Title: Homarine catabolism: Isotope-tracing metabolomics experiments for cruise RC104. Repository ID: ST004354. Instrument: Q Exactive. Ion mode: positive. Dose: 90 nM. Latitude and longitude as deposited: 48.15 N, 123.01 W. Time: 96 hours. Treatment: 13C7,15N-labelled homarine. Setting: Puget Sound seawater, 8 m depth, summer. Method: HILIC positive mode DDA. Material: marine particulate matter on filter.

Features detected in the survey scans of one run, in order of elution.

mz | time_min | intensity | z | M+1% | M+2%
187.1076 | 13.93 | 9.1e3 | - | - | -
239.9847 | 13.95 | 2.6e4 | - | - | -
198.1276 | 13.95 | 8.5e3 | - | - | -
233.9803 | 13.97 | 2.7e4 | - | - | -
272.1424 | 13.97 | 1.7e4 | - | - | -
498.9499 | 13.97 | 1.4e4 | - | - | -
223.0207 | 13.97 | 1.1e4 | - | - | -
143.1542 | 13.97 | 1.1e4 | - | - | -
169.0470 | 13.97 | 9.1e3 | - | - | -
125.0470 | 14.00 | 9.9e3 | - | - | -
544.9374 | 14.00 | 9.9e3 | - | - | -
418.9514 | 14.00 | 8.7e3 | - | - | -
301.9516 | 14.00 | 8.5e3 | - | - | -
118.0351 | 14.02 | 4.0e4 | - | - | -
223.9865 | 14.02 | 2.4e4 | 1 | 27 | -
215.0890 | 14.02 | 2.1e4 | - | - | -
96.9577 | 14.02 | 1.7e4 | - | - | -
137.0457 | 14.02 | 1.3e4 | - | - | -
497.9180 | 14.02 | 1.0e4 | - | - | -
229.9497 | 14.02 | 9.8e3 | - | - | -
217.1069 | 14.02 | 9.4e3 | - | - | -
190.9563 | 14.05 | 2.2e4 | - | - | -
130.9328 | 14.05 | 1.9e4 | - | - | -
364.0648 | 14.05 | 1.5e4 | - | - | -
647.8831 | 14.05 | 1.1e4 | - | - | -
123.0657 | 14.07 | 1.1e4 | - | - | -
498.9144 | 14.07 | 8.7e3 | - | - | -
95.0495 | 14.09 | 4.3e4 | - | - | -
154.9477 | 14.09 | 1.4e4 | - | - | -
324.9676 | 14.09 | 1.0e4 | - | - | -
312.0159 | 14.09 | 9.2e3 | - | - | -
408.2090 | 14.09 | 8.8e3 | - | - | -
101.0255 | 14.12 | 4.6e4 | - | - | -
501.9131 | 14.12 | 2.1e4 | - | - | -
502.9141 | 14.12 | 1.2e4 | - | - | -
188.9233 | 14.12 | 1.1e4 | - | - | -
103.0869 | 14.12 | 1.0e4 | - | - | -
126.0203 | 14.12 | 9.0e3 | - | - | -
133.0971 | 14.12 | 8.8e3 | - | - | -
303.9588 | 14.12 | 8.8e3 | - | - | -
84.0118 | 14.14 | 7.2e4 | - | - | -
184.0299 | 14.14 | 4.9e4 | - | - | -
101.9846 | 14.14 | 3.3e4 | - | - | -
160.0123 | 14.14 | 1.7e4 | - | - | -
179.9966 | 14.14 | 1.7e4 | - | - | -
542.9397 | 14.14 | 1.5e4 | - | - | -
319.1138 | 14.14 | 1.1e4 | - | - | -
145.0276 | 14.14 | 9.6e3 | - | - | -
88.0955 | 14.14 | 9.4e3 | - | - | -
104.9081 | 14.14 | 9.0e3 | - | - | -
120.9724 | 14.17 | 2.1e4 | - | - | -
123.0073 | 14.17 | 2.1e4 | - | - | -
267.9761 | 14.17 | 2.0e4 | - | - | -
195.9743 | 14.19 | 3.4e4 | - | - | -
247.9602 | 14.19 | 1.8e4 | - | - | -
243.0262 | 14.19 | 1.4e4 | - | - | -
649.8813 | 14.19 | 9.6e3 | - | - | -
416.9776 | 14.19 | 9.5e3 | - | - | -
90.0554 | 14.19 | 9.2e3 | - | - | -
238.9879 | 14.21 | 2.6e4 | - | - | -
142.0479 | 14.21 | 1.6e4 | - | - | -
324.0325 | 14.21 | 1.5e4 | - | - | -
523.8952 | 14.21 | 1.3e4 | - | - | -
193.1335 | 14.21 | 8.5e3 | - | - | -
237.9871 | 14.24 | 5.7e4 | - | - | -
198.0100 | 14.24 | 3.3e4 | - | - | -
397.9706 | 14.24 | 1.4e4 | - | - | -
346.9495 | 14.24 | 1.2e4 | - | - | -
259.0080 | 14.24 | 9.3e3 | - | - | -
176.0254 | 14.24 | 9.3e3 | - | - | -
237.0007 | 14.24 | 8.8e3 | - | - | -
127.0172 | 14.24 | 8.5e3 | - | - | -
95.0495 | 14.26 | 4.5e4 | - | - | -
127.0390 | 14.26 | 2.0e4 | - | - | -
173.9923 | 14.28 | 2.9e4 | - | - | -
260.1505 | 14.28 | 1.8e4 | - | - | -
410.1650 | 14.28 | 1.5e4 | - | - | -
345.9414 | 14.28 | 1.1e4 | - | - | -
98.0716 | 14.28 | 1.0e4 | - | - | -
415.9810 | 14.28 | 8.8e3 | - | - | -
596.2390 | 14.31 | 1.6e4 | - | - | -
137.0559 | 14.31 | 1.2e4 | - | - | -
282.9693 | 14.33 | 3.0e4 | - | - | -
224.9788 | 14.36 | 7.0e4 | 1 | 12 | 13
95.0495 | 14.36 | 5.4e4 | - | - | -
143.0301 | 14.36 | 4.7e4 | - | - | -
684.2551 | 14.36 | 2.3e4 | - | - | -
409.8306 | 14.36 | 1.8e4 | - | - | -
240.9564 | 14.36 | 1.3e4 | - | - | -
279.1588 | 14.36 | 1.2e4 | - | - | -
101.0280 | 14.36 | 9.0e3 | - | - | -
194.0845 | 14.38 | 4.5e4 | - | - | -
349.9676 | 14.38 | 2.0e4 | - | - | -
260.9874 | 14.38 | 1.4e4 | - | - | -
285.0040 | 14.38 | 1.3e4 | - | - | -
340.0805 | 14.38 | 1.2e4 | - | - | -
244.9744 | 14.38 | 1.1e4 | - | - | -
352.2590 | 14.38 | 8.9e3 | - | - | -
278.0633 | 14.40 | 3.3e4 | - | - | -
225.0157 | 14.40 | 2.2e4 | - | - | -
